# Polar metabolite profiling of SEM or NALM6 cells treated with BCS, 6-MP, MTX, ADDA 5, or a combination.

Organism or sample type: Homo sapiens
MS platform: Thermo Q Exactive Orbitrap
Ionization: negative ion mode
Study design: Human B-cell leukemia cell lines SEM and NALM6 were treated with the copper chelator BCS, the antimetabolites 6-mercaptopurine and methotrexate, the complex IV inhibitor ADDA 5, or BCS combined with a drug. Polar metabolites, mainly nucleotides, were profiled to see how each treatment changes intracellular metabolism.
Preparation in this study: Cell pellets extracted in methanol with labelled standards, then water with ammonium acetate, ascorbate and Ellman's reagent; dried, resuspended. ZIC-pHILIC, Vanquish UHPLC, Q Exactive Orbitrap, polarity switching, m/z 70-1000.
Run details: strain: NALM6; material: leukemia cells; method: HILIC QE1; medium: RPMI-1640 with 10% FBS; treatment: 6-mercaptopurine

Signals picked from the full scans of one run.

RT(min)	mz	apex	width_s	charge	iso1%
5.77	364.053	1.1e6	5	-	-
5.77	289.038	1.1e6	3	-	-
5.77	351.012	1.0e6	3	1	19
5.77	792.937	9.3e5	11	-	-
5.77	553.006	9.1e5	3	-	-
5.77	379.979	9.1e5	4	-	-
5.77	401.058	9.0e5	5	-	-
5.77	408.047	8.6e5	3	-	-
5.77	228.994	8.5e5	4	-	-
5.77	365.036	8.3e5	5	-	-
5.77	349.014	7.3e5	8	-	-
5.77	189.004	6.8e5	11	-	-
5.77	410.960	6.2e5	3	-	-
5.77	348.030	5.9e5	4	-	-
5.77	293.176	5.6e5	3	-	-
5.77	291.009	5.1e5	5	-	-
5.77	337.013	5.0e5	4	-	-
5.77	275.980	4.8e5	5	-	-
5.77	460.901	4.7e5	4	-	-
5.77	367.007	4.6e5	10	-	-
5.77	372.026	4.5e5	4	-	-
5.77	366.986	4.5e5	3	-	-
5.83	245.972	9.7e5	4	-	-
5.85	537.010	5.7e6	3	1	25
5.85	335.017	5.5e6	3	1	16
5.85	259.985	4.5e6	3	-	-
5.85	217.021	3.5e6	11	-	-
5.85	382.966	3.1e6	6	-	-
5.85	276.988	3.0e6	3	1	11
5.85	383.047	3.0e6	3	1	18
5.85	316.040	2.9e6	3	1	17
5.85	426.938	2.8e6	3	1	17
5.85	390.037	2.8e6	3	-	-
5.85	226.997	2.7e6	6	1	8
5.85	350.976	2.0e6	3	1	15
5.85	260.993	2.0e6	3	1	16
5.85	106.996	1.9e6	11	-	-
5.85	245.016	1.7e6	3	-	-
5.85	245.031	1.7e6	6	-	-
5.85	126.986	1.6e6	13	-	-
5.85	373.022	1.6e6	4	-	-
5.85	384.976	1.5e6	3	-	-
5.85	255.233	1.4e6	11	-	-
5.85	246.024	1.3e6	3	1	13
5.85	261.010	1.3e6	3	-	-
5.85	305.052	1.3e6	4	-	-
5.85	276.073	1.2e6	3	-	-
5.85	458.903	1.1e6	3	1	19
5.85	380.987	1.0e6	3	-	-
5.85	350.010	8.9e5	3	-	-
5.85	98.025	8.4e5	19	-	-
5.85	254.016	8.0e5	4	-	-
5.85	319.003	7.8e5	3	1	28
5.85	390.050	7.4e5	3	-	-
5.85	259.046	7.0e5	6	-	-
5.85	379.979	6.9e5	6	-	-
5.85	122.991	6.8e5	13	-	-
5.85	271.035	6.7e5	4	-	-
5.85	283.265	6.0e5	11	-	-
5.85	289.037	6.0e5	3	-	-
5.85	249.062	5.8e5	7	-	-
5.85	293.176	5.5e5	6	1	25
5.85	366.987	5.4e5	3	-	-
5.85	345.028	5.3e5	4	-	-
5.85	372.026	5.3e5	4	-	-
5.85	292.068	5.1e5	3	-	-
5.85	242.177	5.0e5	3	-	-
5.85	198.004	4.8e5	14	-	-
5.85	273.006	4.8e5	10	-	-
5.85	780.948	4.6e5	11	-	-
5.88	122.086	3.8e6	13	-	-
5.88	116.072	3.5e6	11	1	6
5.88	212.057	3.3e6	13	-	-
5.88	141.017	1.6e6	13	-	-
5.88	130.015	6.4e5	16	-	-
5.91	337.042	3.5e6	6	-	-
5.91	355.053	2.3e6	6	-	-
5.91	274.057	1.0e6	7	-	-
5.91	323.063	5.4e5	7	-	-
5.96	233.031	5.5e6	3	1	8
5.96	272.003	9.3e5	3	-	-
5.99	363.997	3.6e6	7	-	-
5.99	269.040	3.5e6	7	-	-
5.99	391.034	3.2e6	7	-	-
5.99	555.021	2.1e6	7	-	-
5.99	308.982	1.8e6	7	-	-
5.99	537.010	1.5e6	10	-	-
5.99	426.938	1.2e6	7	-	-
5.99	260.993	1.2e6	7	-	-
5.99	316.040	8.1e5	7	-	-
5.99	390.037	7.9e5	7	-	-
6.01	185.987	9.7e5	10	-	-
6.01	416.948	8.8e5	7	-	-
6.01	158.046	5.0e5	14	-	-
6.01	232.975	4.5e5	6	-	-
6.04	382.966	3.8e6	10	1	15
6.04	363.038	3.3e6	5	1	12
6.04	307.989	2.6e6	7	-	-
6.04	291.036	2.4e6	8	1	12
6.04	259.985	2.1e6	7	-	-
6.04	120.070	2.0e6	19	-	-
6.04	226.997	1.8e6	8	-	-
6.04	245.031	1.8e6	12	1	10
6.04	276.988	1.7e6	7	-	-
6.04	335.044	1.5e6	3	1	8
6.04	362.042	1.1e6	3	-	-
6.04	305.052	1.1e6	6	1	17
6.04	277.009	1.0e6	7	-	-
6.04	458.903	9.3e5	6	1	20
6.04	319.031	8.9e5	5	-	-
6.04	229.987	6.9e5	7	-	-
6.04	201.026	6.6e5	8	-	-
6.04	295.886	5.9e5	6	-	-
6.04	217.003	5.9e5	6	-	-
6.04	318.064	5.9e5	4	-	-
6.04	345.028	5.1e5	5	-	-
6.04	334.047	4.7e5	3	-	-
6.07	178.072	8.1e5	10	-	-
6.07	102.020	6.4e5	10	-	-
6.09	465.070	1.1e6	6	-	-
6.09	335.063	6.6e6	5	1	13
6.09	274.001	6.5e6	5	-	-
6.09	99.009	5.6e6	14	-	-
6.09	87.009	4.7e6	10	-	-
6.09	117.019	4.0e6	8	-	-
6.09	275.041	3.0e6	5	1	12
6.09	207.051	2.9e6	8	-	-
6.09	323.063	2.6e6	10	-	-
6.09	71.014	2.5e6	11	-	-
6.09	595.098	2.3e6	5	-	-
6.09	123.056	2.1e6	6	-	-
6.09	432.062	1.9e6	5	1	20
6.09	139.999	1.8e6	6	-	-
6.09	287.041	1.8e6	5	1	15
6.09	230.011	1.7e6	5	-	-
6.09	169.062	1.5e6	8	-	-
6.09	587.111	1.4e6	5	1	34
6.09	150.067	1.4e6	10	-	-
6.09	247.027	1.4e6	4	-	-
6.09	133.014	1.4e6	8	-	-
6.09	333.047	1.3e6	4	-	-
6.09	83.014	1.3e6	8	-	-
6.09	126.020	1.1e6	11	-	-
6.09	380.057	6.8e5	6	-	-
6.09	689.026	6.7e5	4	-	-
6.09	457.057	6.1e5	6	-	-
6.09	112.012	6.1e5	8	-	-
6.09	235.046	6.0e5	5	-	-
6.09	86.025	5.9e5	10	-	-
6.09	313.105	5.5e5	5	-	-
6.09	199.073	5.0e5	8	-	-
6.09	375.057	4.7e5	4	-	-
6.09	161.036	4.6e5	13	-	-
6.12	493.065	6.7e6	4	1	16
6.12	177.041	6.7e6	10	1	6
6.12	233.031	6.5e6	8	-	-
6.12	146.046	6.0e6	6	1	6
6.12	151.051	5.3e6	6	1	7
6.12	452.042	4.6e6	5	1	22
6.12	153.067	4.4e6	6	-	-
6.12	304.068	4.4e6	5	1	12
6.12	172.025	4.3e6	6	-	-
6.12	321.001	4.1e6	5	-	-
6.12	175.025	4.1e6	10	-	-
6.12	119.035	4.1e6	6	-	-
6.12	201.041	4.0e6	6	-	-
6.12	275.022	3.9e6	3	-	-
6.12	335.017	3.4e6	5	-	-
6.12	247.046	3.4e6	4	1	8
6.12	161.009	3.2e6	6	-	-
6.12	274.057	3.2e6	5	1	10
6.12	159.030	3.1e6	6	-	-
6.12	377.054	3.0e6	5	-	-
6.12	137.036	3.0e6	8	-	-
6.12	200.020	2.9e6	6	-	-
6.12	135.056	2.8e6	6	-	-
6.12	407.064	2.8e6	3	-	-
6.12	228.013	2.6e6	13	-	-
6.12	413.067	2.6e6	7	1	24
6.12	378.989	2.5e6	5	1	14
6.12	149.036	2.5e6	6	-	-
6.12	120.999	2.4e6	6	-	-
6.12	142.015	2.3e6	6	-	-
6.12	289.029	2.3e6	3	1	27
6.12	125.024	2.3e6	6	-	-
6.12	431.095	2.2e6	4	-	-
6.12	291.009	2.2e6	5	1	15
6.12	505.003	2.2e6	5	1	23
6.12	183.078	2.1e6	6	-	-
6.12	436.046	2.0e6	4	1	19
6.12	113.024	2.0e6	6	-	-
6.12	377.034	2.0e6	4	1	16
6.12	181.062	1.9e6	6	-	-
6.12	265.057	1.8e6	4	-	-
6.12	121.041	1.8e6	6	-	-
6.12	342.095	1.8e6	4	1	18
6.12	302.052	1.8e6	4	-	-
6.12	292.068	1.8e6	4	-	-
6.12	277.057	1.8e6	5	-	-
6.12	273.073	1.7e6	5	-	-
